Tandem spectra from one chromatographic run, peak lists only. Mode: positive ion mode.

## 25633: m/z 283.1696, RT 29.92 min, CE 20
BEGIN PEAKS
  40.5590 | 12
  43.0536 | 59
  45.0334 | 57
  54.9760 | 12
  55.0159 | 52
  55.0533 | 100
  57.0485 | 12
  57.0701 | 48
  62.1521 | 12
  62.9763 | 12
  64.0913 | 12
  86.0641 | 12
  89.5722 | 12
  97.0989 | 48
  98.4325 | 12
  105.2326 | 12
  133.3794 | 12
  143.0440 | 37
  157.8784 | 12
  164.7611 | 12
  239.3641 | 12
  241.8606 | 12
END PEAKS

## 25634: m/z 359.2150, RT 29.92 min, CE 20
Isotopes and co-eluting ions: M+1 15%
BEGIN PEAKS
  142.1653 | 36
  182.8569 | 36
  234.1790 | 36
  249.7631 | 36
  270.0117 | 36
  285.1830 | 36
  313.8446 | 36
  323.9853 | 100
  348.3874 | 36
  359.2122 | 96
END PEAKS

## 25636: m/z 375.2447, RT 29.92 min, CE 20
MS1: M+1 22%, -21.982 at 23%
BEGIN PEAKS
  61.9627 | 5
  116.8606 | 5
  120.0647 | 5
  128.8729 | 5
  245.8829 | 20
  279.1891 | 20
  285.9075 | 18
  298.8639 | 5
  305.8873 | 16
  312.2958 | 21
  355.8431 | 5
  375.2466 | 100
END PEAKS

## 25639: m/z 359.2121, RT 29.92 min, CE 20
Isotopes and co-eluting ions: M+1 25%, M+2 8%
BEGIN PEAKS
  53.8929 | 22
  105.9691 | 22
  160.9062 | 80
  164.1967 | 22
  178.8873 | 22
  183.0078 | 73
  184.9394 | 100
  192.9095 | 60
  205.7729 | 22
  231.9715 | 22
  233.1987 | 22
  239.2863 | 22
  353.4042 | 22
END PEAKS

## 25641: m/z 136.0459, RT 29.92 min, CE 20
BEGIN PEAKS
  75.2356 | 100
  85.1798 | 100
  90.1443 | 100
  91.9077 | 100
  97.2882 | 100
  97.5364 | 100
  114.7616 | 100
  118.0479 | 100
  125.2200 | 100
END PEAKS

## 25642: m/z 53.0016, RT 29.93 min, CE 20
BEGIN PEAKS
  52.4261 | 100
END PEAKS

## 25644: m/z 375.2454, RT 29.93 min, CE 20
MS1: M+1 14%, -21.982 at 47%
BEGIN PEAKS
  170.9513 | 5
  253.9460 | 5
  326.9711 | 5
  330.8935 | 5
  351.2094 | 5
  354.3444 | 5
  375.2441 | 100
END PEAKS

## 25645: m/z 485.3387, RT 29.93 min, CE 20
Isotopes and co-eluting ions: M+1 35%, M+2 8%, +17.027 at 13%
BEGIN PEAKS
  45.0325 | 100
  49.9602 | 18
  98.1333 | 18
  164.9183 | 68
  196.8709 | 18
  205.7729 | 18
  242.9814 | 18
  252.3131 | 18
  257.8582 | 18
  272.1491 | 74
  293.2281 | 78
  302.3301 | 18
  315.1796 | 84
  359.2008 | 50
  411.2027 | 84
  425.2808 | 58
  450.5168 | 34
  467.2943 | 18
END PEAKS

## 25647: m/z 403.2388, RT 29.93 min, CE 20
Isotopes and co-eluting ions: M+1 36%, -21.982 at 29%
BEGIN PEAKS
  76.9852 | 24
  84.0637 | 24
  189.0249 | 24
  205.1196 | 24
  233.1219 | 24
  248.0373 | 24
  262.1284 | 24
  330.3448 | 24
  364.8566 | 87
  403.2424 | 100
END PEAKS

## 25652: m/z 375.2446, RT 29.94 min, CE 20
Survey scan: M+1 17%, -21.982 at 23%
BEGIN PEAKS
  43.0629 | 3
  57.0129 | 3
  131.9421 | 3
  160.8586 | 3
  216.8113 | 3
  333.3740 | 3
  345.6703 | 3
  375.2447 | 100
END PEAKS

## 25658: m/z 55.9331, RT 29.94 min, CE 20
BEGIN PEAKS
  56.0486 | 100
END PEAKS

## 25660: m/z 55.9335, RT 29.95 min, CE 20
BEGIN PEAKS
  45.2846 | 7
  50.0613 | 7
  55.9343 | 100
END PEAKS

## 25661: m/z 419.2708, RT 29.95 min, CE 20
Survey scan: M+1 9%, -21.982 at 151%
BEGIN PEAKS
  40.0258 | 9
  193.9926 | 6
  242.8663 | 6
  416.8980 | 6
  419.2712 | 100
END PEAKS

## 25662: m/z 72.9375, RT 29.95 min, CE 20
BEGIN PEAKS
  46.8969 | 23
  55.9396 | 100
  65.8982 | 23
  66.0795 | 23
END PEAKS

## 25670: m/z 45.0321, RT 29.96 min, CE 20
BEGIN PEAKS
  41.7853 | 24
  45.0342 | 100
END PEAKS

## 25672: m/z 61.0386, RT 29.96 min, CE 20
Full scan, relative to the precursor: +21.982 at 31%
BEGIN PEAKS
  44.9784 | 100
  46.5638 | 17
END PEAKS

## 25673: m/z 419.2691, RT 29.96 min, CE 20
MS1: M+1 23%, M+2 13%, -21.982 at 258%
BEGIN PEAKS
  164.9191 | 56
  238.0625 | 15
  282.0438 | 15
  309.9862 | 15
  318.9214 | 15
  345.8427 | 33
  347.0363 | 15
  347.4117 | 72
  356.3710 | 15
  361.2208 | 57
  370.8944 | 15
  389.0303 | 15
  395.2300 | 15
  419.2694 | 100
END PEAKS

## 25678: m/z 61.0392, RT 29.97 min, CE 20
BEGIN PEAKS
  41.2981 | 28
  43.9837 | 100
  55.3145 | 28
END PEAKS

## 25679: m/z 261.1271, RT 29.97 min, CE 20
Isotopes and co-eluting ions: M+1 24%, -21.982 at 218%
BEGIN PEAKS
  127.9379 | 10
  140.9476 | 45
  155.0943 | 10
  157.2037 | 10
  169.8516 | 10
  170.9081 | 10
  175.1418 | 58
  182.9843 | 43
  261.1231 | 100
END PEAKS

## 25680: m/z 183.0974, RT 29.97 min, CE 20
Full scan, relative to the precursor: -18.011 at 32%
BEGIN PEAKS
  45.0839 | 90
  48.2367 | 100
  57.9543 | 90
  67.1777 | 90
  71.4827 | 90
  79.4426 | 90
  102.2741 | 90
  152.7136 | 90
END PEAKS

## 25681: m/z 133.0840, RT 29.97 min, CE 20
BEGIN PEAKS
  71.9779 | 100
  93.8953 | 100
  115.0649 | 100
  129.9636 | 100
END PEAKS

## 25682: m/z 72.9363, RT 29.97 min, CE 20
BEGIN PEAKS
  46.1550 | 100
  50.0591 | 100
  53.5335 | 100
  58.9927 | 100
END PEAKS

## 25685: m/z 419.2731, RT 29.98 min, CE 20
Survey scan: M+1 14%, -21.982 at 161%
BEGIN PEAKS
  84.9580 | 25
  243.1922 | 25
  250.7801 | 25
  258.8563 | 100
  276.7841 | 25
  283.2563 | 86
  304.6959 | 25
  313.3881 | 25
  339.8449 | 81
  342.0650 | 25
  352.7191 | 25
  358.0083 | 97
  363.2279 | 25
  380.7420 | 25
  412.1046 | 25
  419.2747 | 69
END PEAKS

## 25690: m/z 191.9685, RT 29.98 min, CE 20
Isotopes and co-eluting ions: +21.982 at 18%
BEGIN PEAKS
  40.7193 | 100
  41.0117 | 100
  48.0862 | 100
  56.8208 | 100
  151.5949 | 100
  169.9827 | 100
END PEAKS

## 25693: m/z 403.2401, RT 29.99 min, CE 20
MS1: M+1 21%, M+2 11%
BEGIN PEAKS
  107.0592 | 18
  275.0141 | 18
  296.0015 | 18
  296.9580 | 20
  344.9046 | 68
  360.9765 | 78
  403.2437 | 100
END PEAKS

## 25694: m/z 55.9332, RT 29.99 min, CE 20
BEGIN PEAKS
  46.1443 | 13
  53.0837 | 13
  55.9333 | 100
END PEAKS

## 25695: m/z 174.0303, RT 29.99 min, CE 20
BEGIN PEAKS
  62.0245 | 19
  71.0012 | 19
  72.9936 | 100
  134.0028 | 19
END PEAKS

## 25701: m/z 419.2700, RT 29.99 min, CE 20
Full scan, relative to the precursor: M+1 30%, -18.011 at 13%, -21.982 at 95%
BEGIN PEAKS
  76.0805 | 19
  84.9682 | 19
  110.1087 | 19
  149.0224 | 100
  250.1184 | 19
  330.8825 | 54
  349.0477 | 19
  352.0611 | 19
  357.8620 | 19
  409.9377 | 19
  419.2715 | 98
END PEAKS

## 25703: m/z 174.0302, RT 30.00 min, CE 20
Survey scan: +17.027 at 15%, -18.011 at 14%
BEGIN PEAKS
  59.0676 | 50
  85.9600 | 100
  118.1572 | 50
  141.9967 | 50
END PEAKS

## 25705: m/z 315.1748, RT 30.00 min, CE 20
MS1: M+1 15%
BEGIN PEAKS
  45.0325 | 100
  60.9400 | 13
  137.0492 | 13
  149.9063 | 49
  171.9264 | 51
  175.0028 | 13
  176.9269 | 49
  177.9426 | 13
  194.9897 | 49
  246.9123 | 13
  247.1494 | 13
  271.7449 | 13
  283.2275 | 13
  309.3666 | 13
END PEAKS

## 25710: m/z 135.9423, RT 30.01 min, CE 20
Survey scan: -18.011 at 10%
BEGIN PEAKS
  45.9822 | 24
  49.8214 | 24
  55.9795 | 100
  85.4324 | 24
  88.6110 | 24
  89.5811 | 24
  95.7072 | 24
  112.5631 | 24
  125.6531 | 24
  129.5465 | 26
END PEAKS

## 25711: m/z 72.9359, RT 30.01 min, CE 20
BEGIN PEAKS
  55.9335 | 100
  63.3060 | 27
  72.9361 | 91
END PEAKS

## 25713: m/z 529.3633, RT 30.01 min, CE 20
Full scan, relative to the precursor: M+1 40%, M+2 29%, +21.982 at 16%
BEGIN PEAKS
  64.9181 | 20
  113.1442 | 20
  164.1766 | 20
  234.0323 | 20
  274.0401 | 20
  292.2329 | 100
  328.0406 | 20
  338.2010 | 20
  350.0851 | 20
  367.1265 | 20
  384.8996 | 20
  388.0203 | 20
  389.0737 | 20
  408.2338 | 20
  413.1262 | 20
  442.9599 | 20
  455.9951 | 20
END PEAKS

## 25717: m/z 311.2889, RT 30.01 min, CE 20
BEGIN PEAKS
  45.0362 | 100
  49.9790 | 14
  68.0484 | 48
  68.1006 | 14
  73.0264 | 15
  158.8994 | 82
  164.1323 | 14
  178.8032 | 14
  211.9418 | 61
  256.1448 | 14
  299.1248 | 14
END PEAKS

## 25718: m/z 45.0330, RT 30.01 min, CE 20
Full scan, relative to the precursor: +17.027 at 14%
BEGIN PEAKS
  43.0173 | 100
END PEAKS

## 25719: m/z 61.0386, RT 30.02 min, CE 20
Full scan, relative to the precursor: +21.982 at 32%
BEGIN PEAKS
  44.5882 | 100
  51.9799 | 100
  55.0063 | 100
  55.1719 | 100
END PEAKS

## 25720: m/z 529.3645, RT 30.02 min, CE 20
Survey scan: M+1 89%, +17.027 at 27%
BEGIN PEAKS
  85.1003 | 100
  191.8293 | 18
  206.8995 | 18
  210.8725 | 18
  211.2424 | 18
  221.1375 | 41
  307.2857 | 18
  339.9926 | 18
  359.1000 | 18
  373.4475 | 18
  383.0025 | 18
  447.3105 | 18
  491.3452 | 18
  500.9164 | 18
  516.4067 | 18
END PEAKS

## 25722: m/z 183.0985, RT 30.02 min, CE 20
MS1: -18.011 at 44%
BEGIN PEAKS
  45.2434 | 18
  56.1687 | 18
  56.3574 | 18
  62.0443 | 18
  89.3522 | 18
  91.1889 | 18
  94.9828 | 18
  146.7575 | 18
  148.9515 | 100
  149.7736 | 18
  150.3859 | 18
END PEAKS

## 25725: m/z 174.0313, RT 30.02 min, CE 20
BEGIN PEAKS
  50.0147 | 44
  55.9338 | 100
  80.9232 | 28
  135.3726 | 28
  151.5330 | 28
  171.6095 | 28
END PEAKS

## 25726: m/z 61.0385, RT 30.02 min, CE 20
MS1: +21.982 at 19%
BEGIN PEAKS
  45.4710 | 100
END PEAKS

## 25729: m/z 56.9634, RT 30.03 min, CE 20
BEGIN PEAKS
  50.2372 | 47
  56.9633 | 100
END PEAKS

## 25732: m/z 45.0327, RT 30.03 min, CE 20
BEGIN PEAKS
  42.4709 | 100
END PEAKS

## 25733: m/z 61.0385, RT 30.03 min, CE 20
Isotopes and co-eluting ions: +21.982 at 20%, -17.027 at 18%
BEGIN PEAKS
  40.8016 | 100
  49.1999 | 100
END PEAKS

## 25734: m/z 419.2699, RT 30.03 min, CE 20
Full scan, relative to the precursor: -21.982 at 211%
BEGIN PEAKS
  126.8965 | 19
  138.8361 | 19
  177.0715 | 19
  185.0013 | 19
  186.9776 | 19
  310.8945 | 19
  312.2970 | 33
  331.9808 | 19
  411.2881 | 19
  419.2711 | 100
END PEAKS

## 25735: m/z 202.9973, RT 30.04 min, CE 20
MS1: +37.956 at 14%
BEGIN PEAKS
  46.1871 | 100
  57.2660 | 100
  109.0984 | 100
  173.4758 | 100
END PEAKS

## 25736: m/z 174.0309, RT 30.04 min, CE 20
BEGIN PEAKS
  44.1924 | 29
  45.0807 | 29
  50.8517 | 29
  56.9407 | 100
  57.0485 | 29
  113.2211 | 29
  122.4461 | 29
  126.2740 | 29
  150.9068 | 29
END PEAKS

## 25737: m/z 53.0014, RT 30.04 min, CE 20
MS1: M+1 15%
BEGIN PEAKS
  44.5861 | 100
  50.1303 | 100
END PEAKS

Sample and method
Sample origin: Homo sapiens
MS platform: Bruker TIMS tof MS
Material: urine
Extract: FASP filtrate
This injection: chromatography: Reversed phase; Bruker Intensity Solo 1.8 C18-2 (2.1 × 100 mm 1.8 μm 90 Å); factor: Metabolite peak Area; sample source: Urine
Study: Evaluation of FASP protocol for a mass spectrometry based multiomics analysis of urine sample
